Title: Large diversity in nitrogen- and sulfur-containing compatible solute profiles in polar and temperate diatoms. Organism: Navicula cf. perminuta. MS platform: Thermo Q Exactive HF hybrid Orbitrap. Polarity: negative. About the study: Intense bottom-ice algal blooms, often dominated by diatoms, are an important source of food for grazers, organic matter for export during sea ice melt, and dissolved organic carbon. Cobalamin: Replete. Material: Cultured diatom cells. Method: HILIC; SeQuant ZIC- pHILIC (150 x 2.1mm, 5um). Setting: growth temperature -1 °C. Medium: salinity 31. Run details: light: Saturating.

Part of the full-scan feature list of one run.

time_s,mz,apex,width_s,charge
5,87.008,7.1e5,4,-
5,164.082,6.7e5,3,-
5,73.028,6.1e5,4,-
5,118.917,5.4e5,5,-
5,115.920,4.9e5,4,-
5,109.998,2.8e5,3,-
5,98.955,2.3e5,4,-
5,113.023,1.8e5,6,-
6,100.039,6.5e5,5,-
6,112.998,6.5e5,20,-
6,128.034,5.0e5,6,-
6,99.008,3.6e5,4,-
6,228.052,2.9e5,5,-
6,138.019,2.4e5,4,-
6,111.008,2.4e5,4,-
6,135.043,2.2e5,6,-
6,89.023,2.1e5,21,-
6,101.023,1.6e5,12,-
9,214.079,2.4e5,4,-
10,61.027,2.8e5,7,-
10,109.941,1.0e5,5,-
11,165.019,3.4e5,51,-
11,249.970,3.0e5,28,-
11,60.956,2.5e5,15,-
12,60.967,6.4e5,9,-
12,81.045,5.8e5,8,-
12,120.056,5.4e5,8,-
12,130.040,4.6e5,9,-
12,121.051,3.7e5,8,-
12,61.005,3.2e5,18,-
12,150.066,3.2e5,9,-
12,148.051,3.2e5,11,-
12,133.051,2.8e5,9,-
12,159.067,2.8e5,8,-
12,147.067,2.4e5,8,-
12,157.051,2.2e5,7,-
12,138.066,2.2e5,7,-
12,100.984,1.4e5,7,-
13,227.201,1.5e5,22,-
13,60.974,1.3e5,6,-
